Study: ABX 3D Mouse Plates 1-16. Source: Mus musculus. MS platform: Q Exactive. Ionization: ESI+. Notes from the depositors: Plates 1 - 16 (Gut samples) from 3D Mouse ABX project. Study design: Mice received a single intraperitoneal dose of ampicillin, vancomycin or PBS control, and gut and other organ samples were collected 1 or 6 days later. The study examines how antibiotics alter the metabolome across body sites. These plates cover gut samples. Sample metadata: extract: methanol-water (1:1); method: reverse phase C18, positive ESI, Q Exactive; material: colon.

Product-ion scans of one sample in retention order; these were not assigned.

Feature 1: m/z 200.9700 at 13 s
200.9728 16
191.9895 11
190.9886 100
190.9529 2
172.9780 8
163.9946 3
162.9938 28
153.0094 13
135.9996 2
134.9988 21
120.9808 7
102.9702 12
84.9598 44
84.0809 3

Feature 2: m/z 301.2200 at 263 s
301.2161 100
283.2067 11
184.1738 7
171.1186 8
168.1318 7
157.1027 8
145.1003 8
121.1015 10
119.0857 11
117.0694 9
111.9003 6
93.1227 7
81.0699 10
70.0655 9

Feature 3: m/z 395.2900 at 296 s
395.2945 100
377.2816 6
211.1482 15
199.1479 6
197.1331 5
183.1173 5
159.1168 7
157.1012 44
145.1010 27
131.0855 7
119.0853 6
109.1018 7
95.0855 6
81.0701 51

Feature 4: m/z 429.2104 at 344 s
427.1935 5
411.1968 58
410.1912 8
409.1849 8
407.1690 5
374.1736 5
373.1674 100
353.1901 7
352.1857 15
351.1729 5
350.1703 8
334.1359 4
243.2511 5
174.9902 41

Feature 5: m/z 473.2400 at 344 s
473.2364 3
450.2603 11
449.2582 19
437.2620 14
431.2495 4
429.1944 3
415.2235 24
414.2419 3
413.2368 5
366.3432 3
311.2589 3
104.1071 38
86.0965 4
80.9481 100

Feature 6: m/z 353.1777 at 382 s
353.1781 100
351.1616 8
336.1722 4
335.1674 71
333.1515 35
331.1340 3
330.0389 3
311.1891 3
256.0030 5
255.0676 3
237.0599 3
165.0362 3
95.0856 3
90.9478 4

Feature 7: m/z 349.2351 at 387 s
349.2355 100
81.0699 2

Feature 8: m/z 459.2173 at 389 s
459.2175 100
441.2071 49
417.2371 7
399.7215 6
366.0243 6
228.9798 8
210.9681 7
190.9632 30
172.9526 70
154.9420 25
146.8614 6
135.0204 5
78.8858 4
74.9595 4

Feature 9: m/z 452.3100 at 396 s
434.3051 16
317.2458 19
298.3099 35
281.3056 5
280.3002 100
230.7492 5
188.8709 5
115.0367 6
84.0811 8
64.0876 4

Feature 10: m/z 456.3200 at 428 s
456.3216 100
433.7051 2
331.3575 2
321.2768 39
233.2120 2
115.0365 9
57.0890 2
54.0373 2

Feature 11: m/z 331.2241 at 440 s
331.2244 100
328.1116 3
303.1039 2
284.1224 3
275.0732 2
264.0810 2
255.0666 2
155.9868 3
151.9773 7
131.9874 3
108.9587 3
90.9478 7
72.9376 6
55.9350 9

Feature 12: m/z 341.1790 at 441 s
341.1775 100
253.7184 5
183.0322 6
145.9695 4
97.0325 5
81.9165 5
71.0856 6
69.0704 5
57.0704 9
52.9198 4

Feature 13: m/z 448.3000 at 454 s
448.2953 100
356.6762 8
299.2350 65
299.2008 10
204.9798 12
186.9688 51
183.0417 31
155.0104 31
123.0623 6
90.9772 8
88.0856 6
62.9246 5
60.0515 6
53.0286 6

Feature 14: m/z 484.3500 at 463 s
484.3523 100
357.7397 3
349.2105 5
321.2772 51
252.2517 3
160.9824 3
128.8707 3
84.0772 2

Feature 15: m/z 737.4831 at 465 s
737.4849 100
640.4305 10
622.4141 9
493.3618 8
447.3535 9
409.2159 7
380.2814 13
281.3527 7
184.0736 11
117.9828 6
53.9586 5

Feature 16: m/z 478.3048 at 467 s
478.3062 100
447.2260 31
315.2305 36
124.9379 10
118.0198 7
62.9822 17
50.9135 6

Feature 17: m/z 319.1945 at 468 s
319.1948 100
180.1954 3
128.0807 2
80.9690 2
76.0668 2
56.9677 2
56.9654 17
56.0017 2

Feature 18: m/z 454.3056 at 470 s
454.3056 100
421.2090 7
319.2600 17
319.2291 2
245.0022 2
199.0730 2
158.0341 11
156.9639 2
90.9770 2
89.0598 2
62.9821 8
59.9535 1

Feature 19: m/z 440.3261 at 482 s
440.3267 100
305.2810 12
158.0342 17
54.9768 2

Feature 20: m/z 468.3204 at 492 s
468.3218 100
319.2617 15
258.3970 7
178.5789 7
164.5827 8
128.3523 7
119.2036 7
107.1072 7
59.4507 6
51.7826 5
50.8399 5

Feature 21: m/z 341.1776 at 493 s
205.0169 35
201.0220 24
191.0012 100
190.0095 10
189.0062 11
187.0059 46
183.0481 11
176.9854 50
173.0282 10
172.9915 11
159.0116 12
155.0168 8
144.9958 13
132.9958 33

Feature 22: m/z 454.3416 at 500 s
454.3423 100
433.8437 2
432.3575 2
424.3202 2
305.2810 9
223.1926 1
213.0888 2
184.9705 1
172.0496 18

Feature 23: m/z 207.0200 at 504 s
184.0018 10
165.9912 7
156.9908 5
133.9748 44
116.9724 8
115.9642 100
113.9638 4

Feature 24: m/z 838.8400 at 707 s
430.9146 12
362.9271 17
294.9396 4
226.9520 100
158.9644 52
90.9768 42

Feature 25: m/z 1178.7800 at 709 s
498.9008 3
430.9151 12
362.9281 16
226.9518 100
158.9643 37
90.9767 33

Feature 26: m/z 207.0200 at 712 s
184.0019 12
165.9913 6
156.9909 5
133.9748 44
116.9723 7
115.9643 100
113.9638 3

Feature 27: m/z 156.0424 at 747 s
156.0423 90
149.9852 8
144.9661 9
132.9590 23
131.9745 78
130.0630 17
126.9559 14
113.9639 100
108.9585 11
102.9484 8
90.9478 49
74.0968 16
72.9375 76
53.9396 13
